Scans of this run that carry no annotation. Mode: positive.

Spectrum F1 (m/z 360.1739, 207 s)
strong (>30%): 360.1722 86.0945 129.1012
medium (5-30%): 120.0788 357.6670 199.1793 99.0421 173.1254 357.1640 110.0684 335.6550 244.1265 84.0782 338.1838 166.0829 139.0835 132.0995 89.0573 332.1734 259.1144 327.1518 139.0504 286.8560

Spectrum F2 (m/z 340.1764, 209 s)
strong (>30%): 340.1760
medium (5-30%): 120.0771 338.1694 180.0983 316.1591 133.0893 226.1053 130.0647 244.0684 253.1104 205.0000 251.0829

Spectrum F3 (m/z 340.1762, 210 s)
strong (>30%): 340.1750 165.0718 164.0729 166.0810
medium (5-30%): 264.7993 120.0824 86.0998 183.0879 315.1898 322.1085 125.0799

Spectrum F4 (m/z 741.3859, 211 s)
strong (>30%): 741.3884
weak (<5%): 266.1201 237.1238 265.1206 534.2540

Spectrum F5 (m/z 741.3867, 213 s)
strong (>30%): 741.3893
weak (<5%): 303.1712 351.1394 270.1557 180.1038 137.0564

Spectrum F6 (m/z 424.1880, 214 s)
strong (>30%): 180.0999
medium (5-30%): 124.0738 181.1062 303.1689 125.0752 110.0712
weak (<5%): 386.0775 130.0650 404.0866 243.1217 189.0430 205.0978 120.0781 164.0816 200.1441 236.9578

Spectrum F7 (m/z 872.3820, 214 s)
strong (>30%): 872.3849
medium (5-30%): 274.1418 862.6703 844.0008
weak (<5%): 813.5381 858.8781 868.8831 866.9026

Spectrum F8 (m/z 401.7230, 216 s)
strong (>30%): 99.0441 391.1930 166.0859 349.1799 86.0977 84.0795 305.1593 282.1173 180.0990 89.0578 102.0542 347.1620 379.1779 342.1406 129.0986 111.0411 314.1196 90.0581 214.9606 69.0325 175.0960 328.1335

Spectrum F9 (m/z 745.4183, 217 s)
strong (>30%): 745.4193
weak (<5%): 401.2395 742.3959 488.2775 371.1950 272.1204 284.1614 631.3460 644.0148 300.1539 741.4050 185.0893 353.1862 489.2809 116.0677 279.1293 348.1952 469.3059 343.1937 741.4633 266.1572 728.8350 245.1202 653.6674 743.3898 623.0143

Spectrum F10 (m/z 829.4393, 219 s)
strong (>30%): 829.4402
weak (<5%): 825.4918 177.1114 212.0620 622.0289 346.1792 354.0826 429.2702 325.1875 416.1798

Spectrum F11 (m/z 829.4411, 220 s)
strong (>30%): 829.4443
medium (5-30%): 205.1276
weak (<5%): 89.0600 826.3668 129.1002 719.0959 748.8588 769.0853

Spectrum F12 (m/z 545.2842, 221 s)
strong (>30%): 545.2845
medium (5-30%): 542.2776 542.7787
weak (<5%): 133.0860 543.2772 89.0577 195.1236 177.1119 543.7828 287.1458 393.2147 120.0780 283.1725 186.0878 230.1114 217.0999 243.1183 111.0409 375.1993 214.1196 305.1494 437.2358 331.1744 215.1355 459.2216 455.2503 410.2723 492.5704

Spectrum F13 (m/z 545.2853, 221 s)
strong (>30%): 545.2855
medium (5-30%): 542.2772 542.7798
weak (<5%): 543.2807 133.0847 229.1527 89.0584 543.7808 155.0685 177.1103 393.2082 261.1258 305.1550 195.1221 395.2206 375.2059 349.1820

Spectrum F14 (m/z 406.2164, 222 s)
strong (>30%): 406.2180
medium (5-30%): 404.2042 180.0984 130.0858 166.0869 261.1019 403.7113
weak (<5%): 404.6985 110.0698 124.0785 120.0759

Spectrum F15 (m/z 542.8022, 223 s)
strong (>30%): 229.1563 133.0841 89.0585 155.0727 177.1089 213.1582 217.1037
medium (5-30%): 261.1311 305.1566 215.1422 230.1599 113.0582 331.1743 243.1246 437.2351 393.2031 185.1640 287.1459 534.7847 349.1758 95.0462 229.1162 219.1156 137.0542 199.0908 534.2932 131.0706 173.0796

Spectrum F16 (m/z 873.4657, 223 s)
strong (>30%): 873.4672
weak (<5%): 870.3406 129.1017 455.2723 740.0770 838.3569 871.3766

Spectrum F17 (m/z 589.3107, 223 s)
strong (>30%): 589.3119
medium (5-30%): 586.3006 587.3092 586.8065
weak (<5%): 133.0840 261.1332 229.1540 349.1798 303.1692 578.3218 243.1223 437.2350 556.3165 587.8002 89.0587 178.1150 305.1562 301.1619 393.2096 199.0956 414.7470 542.2762 120.0775 564.7867 578.8301 177.1171 481.2637 327.1328

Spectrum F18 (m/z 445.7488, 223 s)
strong (>30%): 133.0850 136.0750 124.0736 198.0564 166.0909 393.2101 128.0670 180.1059 391.1939 347.1737 99.0439 131.0018 233.0725 246.1108 302.1464 235.1098 369.1557 361.1360 296.3336 417.1380 444.2144

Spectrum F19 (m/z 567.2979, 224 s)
strong (>30%): 567.2985
medium (5-30%): 564.2890 564.7911
weak (<5%): 133.0844 565.2918 89.0584 177.1102 556.3064 305.1582 393.2076 349.1837 195.1197 217.1028 243.1192 111.0444 565.7933 87.0436 261.1292 237.1234 437.2392

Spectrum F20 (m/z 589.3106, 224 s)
strong (>30%): 589.3117
medium (5-30%): 586.3032 587.3018 586.8044
weak (<5%): 261.1296 133.0833 89.0573 177.1091 159.0917 173.0741 305.1574 587.8018 199.0968 287.1442 349.1825 437.2343 417.7214 265.1344 394.2191 201.1158 578.8284 229.1560 525.2921 279.1111 180.0990 371.1599 136.0736 328.2122

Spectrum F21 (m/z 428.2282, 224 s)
strong (>30%): 428.2298
medium (5-30%): 426.2143
weak (<5%): 425.7194 89.0563 425.2244 180.1029 185.1381 144.0775 245.1836 177.1148 120.0779 305.1491 303.1435 405.1545

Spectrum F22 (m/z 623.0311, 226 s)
strong (>30%): 623.0323 540.0051
medium (5-30%): 558.0153 477.9929 475.9942 393.9682 589.3122 455.9853 589.8122 413.9745 331.9501 541.0060 415.9726 351.9553 457.9851
weak (<5%): 353.9547 478.9861 329.9567

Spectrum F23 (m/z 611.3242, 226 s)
strong (>30%): 611.3255
medium (5-30%): 608.3167 608.8154 609.3156
weak (<5%): 133.0838 609.8135 393.2088 89.0584 217.1045 86.0933 437.2364 343.1636 261.1288 305.1528 344.1530 600.8375 95.0488 221.1232 327.1949 287.1407 547.2801 118.0870 306.1626 243.1239 345.1828 213.1156 328.1890 263.1090

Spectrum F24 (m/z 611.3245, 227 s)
strong (>30%): 611.3242
medium (5-30%): 608.3155 608.8200 609.3115 133.0839
weak (<5%): 89.0589 349.1830 120.0786 261.1292 305.1545 609.8227 217.0993 393.2134 437.2372 481.2609 593.3076 86.0939 287.1467 207.1164 303.1657 222.1392 235.1031 243.1178 343.1613 245.0757 463.2556 600.8286 129.1003

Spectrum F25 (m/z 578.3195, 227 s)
strong (>30%): 89.0586 133.0848 261.1290 217.1023 393.2082 349.1836 437.2361 87.0418 177.1101 578.3154
medium (5-30%): 481.2575 305.1568 287.1472 243.1218 111.0427 419.2197 438.2389 173.0780 525.2906 239.1490 350.1840 129.0520 303.1647 252.1242 331.1723 137.0611 482.2635 375.1967

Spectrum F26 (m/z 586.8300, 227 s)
strong (>30%): 133.0840 89.0584 393.2076 437.2334 578.3184 177.1123
medium (5-30%): 261.1290 217.1045 243.1202 578.8221 173.0752 327.1938 287.1459 305.1557 120.0809 199.0945 111.0412 481.2628 375.2069 331.1676 463.2551 129.0986 188.1031 525.2866 349.1877 87.0415 99.0426 229.1538

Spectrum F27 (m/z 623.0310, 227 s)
strong (>30%): 623.0311 540.0060 589.3125
medium (5-30%): 477.9881 589.8162 558.0166 475.9923 393.9701 590.3131 597.2939 455.9876 413.9794 415.9719 541.0143 331.9512
weak (<5%): 597.7991 457.9824 353.9550 289.9396

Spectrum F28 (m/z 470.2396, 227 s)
strong (>30%): 470.2409
medium (5-30%): 156.0741 467.2332 438.1642 166.0846 351.1796 120.0804 351.6786 420.1526 449.8844 467.2003 245.1871 235.1162
weak (<5%): 110.0674 207.1133 199.1036 129.0994 272.1239 202.0780 132.1053 289.1186 369.6729 321.1460 437.2390

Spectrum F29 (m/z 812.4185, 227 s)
strong (>30%): 318.1671 348.1917
medium (5-30%): 812.4236 261.1568 330.1800 465.2364 477.2443 449.2621 319.1741 120.0802 199.1087 358.1659 200.1116 331.1920 214.1262 116.0714 235.1074 467.2621 810.3503 676.3553 795.4081 466.2359 810.2623

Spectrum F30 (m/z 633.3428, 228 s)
strong (>30%): 633.3387
medium (5-30%): 630.3262 630.8308 631.3276
weak (<5%): 316.1861 133.0842 349.1816 463.2599 305.1550 631.8257 317.1894 177.1071 589.3087 630.2697 221.1371 622.0392 89.0592 217.1004 393.2146 567.2983 215.1400 409.1851 500.2369 629.7701 437.2338 438.2440 473.2480

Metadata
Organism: Homo sapiens
Instrument: maXis
Study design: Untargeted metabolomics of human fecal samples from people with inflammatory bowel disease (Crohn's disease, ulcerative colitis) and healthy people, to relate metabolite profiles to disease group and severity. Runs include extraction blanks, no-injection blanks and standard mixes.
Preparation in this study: Fecal extracts analysed by C18 reversed-phase UHPLC coupled to a high-resolution Q-Exactive mass spectrometer.
Material: feces
Clinical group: Crohn's disease
Project: IBD Severity Part 2 Human Samples
Keywords: Human, IBD, Fecal, Serum
